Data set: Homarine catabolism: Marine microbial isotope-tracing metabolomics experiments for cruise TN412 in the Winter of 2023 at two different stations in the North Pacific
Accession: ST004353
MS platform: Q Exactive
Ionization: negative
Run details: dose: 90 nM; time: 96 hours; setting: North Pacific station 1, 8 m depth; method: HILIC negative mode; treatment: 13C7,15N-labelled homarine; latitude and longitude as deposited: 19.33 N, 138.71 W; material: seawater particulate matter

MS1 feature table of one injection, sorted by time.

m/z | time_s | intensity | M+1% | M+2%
180.077 | 168 | 5.0e4 | - | -
251.105 | 168 | 4.8e4 | - | -
115.039 | 168 | 4.6e4 | - | -
175.098 | 168 | 4.6e4 | - | -
113.035 | 169 | 1.2e5 | - | -
147.030 | 169 | 8.4e4 | - | -
266.117 | 172 | 4.4e4 | - | -
206.046 | 173 | 5.9e4 | - | -
76.011 | 174 | 5.5e4 | - | -
215.105 | 174 | 4.6e4 | - | -
95.975 | 175 | 5.4e4 | - | -
99.055 | 175 | 5.2e4 | - | -
124.059 | 175 | 4.8e4 | - | -
154.998 | 175 | 5.5e4 | - | -
61.002 | 176 | 2.2e5 | - | -
115.050 | 176 | 8.0e4 | - | -
139.062 | 176 | 6.4e4 | - | -
217.084 | 176 | 5.5e4 | - | -
223.074 | 176 | 5.5e4 | - | -
119.048 | 176 | 5.3e4 | - | -
120.043 | 176 | 5.1e4 | - | -
160.070 | 176 | 5.0e4 | - | -
61.027 | 177 | 6.9e4 | - | -
61.017 | 178 | 2.2e5 | - | -
61.017 | 179 | 1.1e5 | - | -
199.170 | 179 | 4.6e4 | - | -
114.935 | 182 | 6.8e4 | - | -
337.906 | 182 | 5.7e4 | - | -
214.081 | 184 | 1.2e5 | - | -
141.066 | 185 | 5.9e4 | - | -
109.010 | 185 | 4.7e4 | - | -
61.002 | 191 | 2.3e5 | - | -
125.035 | 192 | 2.3e5 | - | -
199.062 | 192 | 6.2e4 | - | -
252.101 | 192 | 6.1e4 | - | -
189.089 | 192 | 5.2e4 | - | -
154.061 | 192 | 4.7e4 | - | -
197.083 | 195 | 4.6e4 | - | -
122.035 | 196 | 4.4e5 | - | -
84.019 | 196 | 1.3e5 | - | -
121.029 | 198 | 2.6e5 | - | -
255.100 | 199 | 5.6e4 | - | -
233.103 | 199 | 5.5e4 | - | -
224.094 | 200 | 4.5e4 | - | -
235.121 | 201 | 9.8e4 | - | -
146.965 | 204 | 9.5e4 | - | -
127.003 | 204 | 6.1e4 | - | -
337.906 | 204 | 5.4e4 | - | -
209.045 | 205 | 8.6e4 | - | -
61.004 | 205 | 7.5e4 | - | -
171.138 | 205 | 5.6e4 | - | -
61.027 | 208 | 5.8e4 | - | -
178.073 | 208 | 5.8e4 | - | -
206.046 | 208 | 5.2e4 | - | -
158.055 | 208 | 5.1e4 | - | -
154.061 | 209 | 5.7e4 | - | -
116.034 | 209 | 4.7e4 | - | -
126.066 | 209 | 4.5e4 | - | -
61.036 | 210 | 7.5e4 | - | -
71.013 | 211 | 5.6e4 | - | -
114.019 | 212 | 1.6e5 | - | -
100.003 | 212 | 5.3e4 | - | -
257.116 | 212 | 5.0e4 | - | -
215.069 | 212 | 5.0e4 | - | -
135.038 | 212 | 5.0e4 | - | -
126.030 | 212 | 4.8e4 | - | -
123.030 | 212 | 4.7e4 | - | -
96.056 | 213 | 3.6e5 | - | -
93.008 | 213 | 2.2e5 | - | -
151.062 | 213 | 1.2e5 | - | -
159.030 | 213 | 7.9e4 | - | -
180.077 | 213 | 4.5e4 | - | -
122.035 | 214 | 4.7e5 | - | -
191.093 | 214 | 1.6e5 | - | -
137.046 | 214 | 8.3e4 | - | -
197.083 | 214 | 6.4e4 | - | -
192.089 | 214 | 5.3e4 | - | -
164.057 | 214 | 5.2e4 | - | -
226.110 | 214 | 4.6e4 | - | -
129.045 | 214 | 4.5e4 | - | -
223.073 | 214 | 4.5e4 | - | -
134.071 | 215 | 3.0e5 | - | -
83.043 | 215 | 6.2e4 | - | -
131.060 | 215 | 5.9e4 | - | -
187.081 | 215 | 5.3e4 | - | -
162.030 | 215 | 5.1e4 | - | -
251.105 | 215 | 4.8e4 | - | -
132.039 | 215 | 4.7e4 | - | -
82.048 | 215 | 4.5e4 | - | -
61.027 | 216 | 7.0e4 | - | -
473.283 | 216 | 5.6e4 | - | -
129.055 | 216 | 5.0e4 | - | -
84.027 | 217 | 1.5e5 | - | -
125.071 | 217 | 1.2e5 | - | -
94.004 | 217 | 8.6e4 | - | -
76.003 | 217 | 8.0e4 | - | -
164.065 | 217 | 7.8e4 | - | -
146.046 | 217 | 7.6e4 | - | -
148.070 | 217 | 6.9e4 | - | -
149.054 | 217 | 6.7e4 | - | -
107.060 | 217 | 5.1e4 | - | -
215.105 | 217 | 4.8e4 | - | -
179.093 | 217 | 4.6e4 | - | -
66.017 | 217 | 4.5e4 | - | -
108.056 | 218 | 3.3e5 | - | -
108.019 | 218 | 2.5e5 | - | -
104.024 | 218 | 1.4e5 | - | -
84.019 | 218 | 1.3e5 | - | -
109.051 | 218 | 1.1e5 | - | -
166.062 | 218 | 1.0e5 | - | -
124.059 | 218 | 5.4e4 | - | -
97.003 | 218 | 4.8e4 | - | -
61.001 | 218 | 4.5e5 | - | -
249.970 | 218 | 1.3e5 | - | -
170.047 | 218 | 6.5e4 | - | -
139.062 | 218 | 6.3e4 | - | -
283.265 | 219 | 4.1e5 | - | -
156.056 | 219 | 1.6e5 | - | -
107.037 | 219 | 1.4e5 | - | -
214.080 | 219 | 1.3e5 | - | -
61.998 | 219 | 1.3e5 | - | -
189.089 | 219 | 8.6e4 | - | -
237.089 | 219 | 8.3e4 | - | -
172.070 | 219 | 8.0e4 | - | -
241.085 | 219 | 5.9e4 | - | -
165.041 | 219 | 5.6e4 | - | -
176.046 | 219 | 4.9e4 | - | -
242.105 | 220 | 7.3e4 | - | -
158.035 | 220 | 7.0e4 | - | -
224.094 | 220 | 6.7e4 | - | -
214.109 | 220 | 6.7e4 | - | -
187.098 | 220 | 5.7e4 | - | -
119.048 | 220 | 5.6e4 | - | -
132.019 | 220 | 5.5e4 | - | -
103.029 | 220 | 5.1e4 | - | -
129.045 | 220 | 4.8e4 | - | -
215.010 | 220 | 4.7e4 | - | -
160.070 | 221 | 5.5e4 | - | -
76.987 | 225 | 2.3e5 | - | -
201.124 | 226 | 9.0e4 | - | -
119.035 | 226 | 7.4e4 | - | -
252.101 | 226 | 5.5e4 | - | -
89.023 | 226 | 5.5e4 | - | -
80.916 | 226 | 4.8e4 | - | -
61.027 | 229 | 7.1e4 | - | -
97.003 | 229 | 5.3e4 | - | -
61.017 | 230 | 2.0e5 | - | -
284.268 | 230 | 9.9e4 | - | -
133.991 | 230 | 6.6e4 | - | -
61.005 | 233 | 6.2e4 | - | -
61.027 | 234 | 7.9e4 | - | -
134.046 | 235 | 8.5e4 | - | -
257.116 | 236 | 6.6e4 | - | -
182.047 | 236 | 5.2e4 | - | -
64.018 | 238 | 5.5e4 | - | -
105.032 | 238 | 4.5e4 | - | -
61.017 | 239 | 1.4e5 | - | -
179.093 | 239 | 5.2e4 | - | -
140.965 | 239 | 5.1e4 | - | -
121.040 | 240 | 2.9e5 | - | -
216.089 | 240 | 2.3e5 | - | -
166.062 | 240 | 1.2e5 | - | -
169.051 | 240 | 1.2e5 | - | -
137.046 | 240 | 1.0e5 | - | -
218.105 | 240 | 9.9e4 | - | -
146.055 | 240 | 9.7e4 | - | -
119.048 | 240 | 7.7e4 | - | -
200.057 | 240 | 7.5e4 | - | -
239.140 | 240 | 7.0e4 | - | -
187.081 | 240 | 6.0e4 | - | -
160.070 | 240 | 5.4e4 | - | -
192.089 | 240 | 5.3e4 | - | -
172.051 | 240 | 5.1e4 | - | -
96.019 | 240 | 4.8e4 | - | -
123.019 | 241 | 8.8e4 | - | -
149.082 | 241 | 8.1e4 | - | -
123.030 | 241 | 6.6e4 | - | -
149.071 | 241 | 5.0e4 | - | -
61.002 | 242 | 2.0e5 | - | -
129.055 | 243 | 4.5e4 | - | -
113.035 | 243 | 9.1e4 | - | -
164.065 | 244 | 7.1e4 | - | -
197.083 | 244 | 6.6e4 | - | -
117.091 | 244 | 6.2e4 | - | -
99.055 | 244 | 4.9e4 | - | -
249.977 | 245 | 3.9e5 | - | -
89.013 | 245 | 2.5e5 | - | -
84.044 | 245 | 1.5e5 | - | -
147.030 | 245 | 9.5e4 | - | -
112.039 | 245 | 7.2e4 | - | -
242.105 | 245 | 6.4e4 | - | -
252.100 | 245 | 4.9e4 | - | -
95.024 | 246 | 4.7e5 | - | -
96.056 | 246 | 4.1e5 | - | -
138.066 | 246 | 4.0e5 | - | -
108.056 | 246 | 3.8e5 | - | -
177.078 | 246 | 3.6e5 | - | -
172.062 | 246 | 3.4e5 | - | -
108.019 | 246 | 3.1e5 | - | -
134.071 | 246 | 3.1e5 | - | -
173.083 | 246 | 3.1e5 | - | -
97.040 | 246 | 2.9e5 | - | -
93.008 | 246 | 2.5e5 | - | -
200.094 | 246 | 2.0e5 | - | -
161.046 | 246 | 1.9e5 | - | -
137.035 | 246 | 1.9e5 | - | -
174.078 | 246 | 1.9e5 | - | -
190.073 | 246 | 1.9e5 | - | -
202.073 | 246 | 1.9e5 | - | -
165.078 | 246 | 1.7e5 | - | -
158.072 | 246 | 1.6e5 | - | -
164.082 | 246 | 1.5e5 | - | -
123.067 | 246 | 1.4e5 | - | -
94.040 | 246 | 1.3e5 | - | -
214.081 | 246 | 1.2e5 | - | -
117.020 | 246 | 1.2e5 | - | -
122.071 | 246 | 1.1e5 | - | -
176.082 | 246 | 1.0e5 | - | -
117.045 | 246 | 1.0e5 | - | -
143.035 | 246 | 9.8e4 | - | -
227.105 | 246 | 9.1e4 | - | -
155.036 | 246 | 8.6e4 | - | -
255.100 | 246 | 8.5e4 | - | -
223.074 | 246 | 7.5e4 | - | -
146.046 | 246 | 6.8e4 | - | -
108.032 | 246 | 6.8e4 | - | -
179.093 | 246 | 6.5e4 | - | -
188.083 | 246 | 5.6e4 | - | -
226.110 | 246 | 5.3e4 | - | -
207.088 | 246 | 5.2e4 | - | -
219.088 | 246 | 5.1e4 | - | -
160.087 | 246 | 4.6e4 | - | -
97.003 | 246 | 4.5e4 | - | -
186.078 | 247 | 4.5e5 | - | -
90.009 | 247 | 4.4e5 | - | -
175.062 | 247 | 3.7e5 | - | -
146.072 | 247 | 3.6e5 | 8 | 16
144.056 | 247 | 3.6e5 | 11 | -
116.024 | 247 | 2.9e5 | - | -
189.078 | 247 | 2.8e5 | - | -
135.067 | 247 | 2.8e5 | - | -
119.060 | 247 | 2.5e5 | - | -
161.083 | 247 | 2.3e5 | - | -
133.040 | 247 | 2.1e5 | - | -
225.089 | 247 | 2.0e5 | - | -
76.987 | 247 | 2.0e5 | - | -
111.019 | 247 | 1.9e5 | - | -
213.089 | 247 | 1.7e5 | - | -
185.083 | 247 | 1.7e5 | - | -
184.062 | 247 | 1.6e5 | - | -
160.062 | 247 | 1.6e5 | - | -
158.046 | 247 | 1.5e5 | - | -
183.067 | 247 | 1.5e5 | - | -
156.056 | 247 | 1.5e5 | - | -
148.062 | 247 | 1.4e5 | - | -
210.078 | 247 | 1.4e5 | - | -
203.093 | 247 | 1.2e5 | - | -
142.040 | 247 | 1.2e5 | - | -
164.046 | 247 | 1.1e5 | - | -
239.105 | 247 | 1.0e5 | - | -
211.074 | 247 | 9.6e4 | - | -
199.074 | 247 | 9.4e4 | - | -
201.089 | 247 | 8.0e4 | - | -
185.046 | 247 | 6.0e4 | - | -
241.085 | 247 | 5.9e4 | - | -
199.062 | 247 | 5.8e4 | - | -
73.016 | 247 | 5.8e4 | - | -
187.098 | 247 | 5.6e4 | - | -
251.105 | 247 | 5.4e4 | - | -
129.045 | 247 | 5.3e4 | - | -
226.073 | 247 | 4.8e4 | - | -
168.077 | 247 | 4.8e4 | - | -
214.109 | 247 | 4.6e4 | - | -
116.034 | 247 | 4.5e4 | - | -
114.019 | 248 | 1.3e5 | - | -
72.992 | 248 | 6.5e4 | - | -
103.029 | 248 | 5.9e4 | - | -
215.094 | 248 | 5.7e4 | - | -
172.051 | 248 | 5.4e4 | - | -
89.023 | 248 | 5.2e4 | - | -
136.990 | 248 | 4.8e4 | - | -
231.100 | 248 | 4.6e4 | - | -
100.003 | 248 | 4.6e4 | - | -
61.027 | 249 | 5.6e4 | - | -
151.051 | 250 | 6.2e4 | - | -
170.072 | 250 | 5.4e4 | - | -
93.045 | 251 | 1.3e5 | - | -
132.019 | 253 | 5.2e4 | - | -
158.035 | 254 | 6.6e4 | - | -
76.003 | 254 | 6.3e4 | - | -
92.049 | 255 | 1.1e5 | - | -
217.084 | 256 | 4.9e4 | - | -
224.094 | 258 | 5.7e4 | - | -
170.047 | 258 | 5.6e4 | - | -
93.020 | 258 | 4.4e4 | - | -
61.027 | 260 | 6.8e4 | - | -
87.008 | 260 | 4.7e4 | - | -
214.081 | 261 | 1.2e5 | - | -
61.036 | 262 | 7.8e4 | - | -
182.047 | 264 | 5.0e4 | - | -
166.062 | 269 | 1.0e5 | - | -
115.029 | 269 | 9.5e4 | - | -
61.004 | 269 | 7.4e4 | - | -
232.084 | 269 | 5.8e4 | - | -
159.030 | 269 | 5.6e4 | - | -
141.066 | 269 | 5.3e4 | - | -
61.009 | 269 | 4.6e4 | - | -
176.046 | 269 | 4.5e4 | - | -
473.283 | 270 | 5.4e4 | - | -
206.046 | 270 | 4.7e4 | - | -
149.071 | 270 | 4.6e4 | - | -
76.987 | 272 | 2.9e5 | - | -
137.035 | 272 | 1.7e5 | - | -
71.013 | 272 | 5.0e4 | - | -
135.038 | 272 | 5.0e4 | - | -
160.972 | 274 | 5.4e4 | - | -
160.070 | 276 | 6.1e4 | - | -
126.066 | 276 | 5.9e4 | - | -
68.024 | 276 | 5.2e4 | - | -
199.062 | 277 | 6.1e4 | - | -
61.027 | 277 | 5.8e4 | - | -
207.088 | 277 | 4.7e4 | - | -
215.010 | 278 | 5.0e4 | - | -
215.105 | 278 | 4.6e4 | - | -
110.975 | 279 | 1.2e5 | - | -
257.116 | 279 | 6.2e4 | - | -
137.054 | 279 | 5.5e4 | - | -
103.029 | 279 | 4.4e4 | - | -
239.105 | 280 | 9.2e4 | - | -
151.051 | 280 | 8.4e4 | - | -
123.030 | 280 | 5.5e4 | - | -
182.047 | 280 | 4.9e4 | - | -
132.039 | 280 | 4.8e4 | - | -
140.965 | 280 | 4.8e4 | - | -
213.074 | 282 | 1.3e5 | - | -
82.953 | 285 | 2.9e5 | - | -
85.028 | 285 | 1.6e5 | - | -
84.950 | 285 | 1.1e5 | - | -
217.084 | 285 | 6.8e4 | - | -
134.046 | 288 | 1.5e5 | - | -
241.121 | 288 | 4.9e4 | - | -
61.027 | 290 | 5.2e4 | - | -
251.105 | 290 | 4.6e4 | - | -
96.044 | 291 | 6.0e4 | - | -
152.082 | 291 | 5.4e4 | - | -
140.965 | 291 | 4.7e4 | - | -
84.019 | 292 | 1.5e5 | - | -
115.075 | 292 | 1.4e5 | - | -
122.024 | 292 | 5.9e4 | - | -
89.023 | 292 | 5.6e4 | - | -
187.108 | 293 | 4.6e4 | - | -
61.004 | 294 | 5.8e4 | - | -
205.073 | 295 | 5.3e4 | - | -
214.109 | 296 | 6.0e4 | - | -
199.098 | 296 | 4.5e4 | - | -
122.035 | 297 | 4.6e5 | - | -
134.046 | 297 | 3.3e5 | - | -
166.062 | 297 | 9.9e4 | - | -
113.035 | 297 | 9.0e4 | - | -
146.046 | 297 | 8.0e4 | - | -
72.008 | 297 | 7.9e4 | - | -
110.071 | 297 | 6.6e4 | - | -
137.054 | 297 | 5.7e4 | - | -
151.070 | 297 | 5.6e4 | - | -
108.032 | 297 | 5.2e4 | - | -
160.070 | 297 | 5.1e4 | - | -
251.105 | 297 | 5.0e4 | - | -
96.019 | 297 | 4.6e4 | - | -
95.024 | 298 | 4.4e5 | - | -
76.987 | 298 | 3.6e5 | - | -
125.035 | 298 | 1.5e5 | - | -
188.094 | 298 | 1.4e5 | - | -
201.078 | 298 | 1.3e5 | - | -
99.055 | 298 | 5.8e4 | - | -
164.057 | 298 | 5.8e4 | - | -
141.066 | 298 | 5.3e4 | - | -
119.060 | 299 | 2.6e5 | - | -
204.089 | 299 | 1.5e5 | - | -
95.060 | 299 | 1.5e5 | - | -
155.001 | 299 | 1.3e5 | - | -
119.048 | 299 | 9.4e4 | - | -
224.094 | 299 | 6.8e4 | - | -
170.996 | 299 | 6.4e4 | - | -
103.029 | 299 | 6.2e4 | - | -
197.083 | 299 | 6.0e4 | - | -
215.094 | 299 | 5.6e4 | - | -
182.047 | 299 | 5.4e4 | - | -
266.116 | 299 | 5.4e4 | - | -
176.065 | 299 | 5.2e4 | - | -
135.019 | 299 | 4.9e4 | - | -
192.089 | 299 | 4.7e4 | - | -
238.128 | 299 | 4.7e4 | - | -
117.045 | 300 | 1.0e5 | - | -
336.328 | 300 | 9.6e4 | - | -
61.036 | 300 | 7.1e4 | - | -
180.077 | 300 | 6.6e4 | - | -
61.027 | 300 | 6.6e4 | - | -
232.084 | 300 | 4.6e4 | - | -
61.001 | 301 | 4.4e5 | - | -
61.017 | 301 | 3.5e5 | - | -
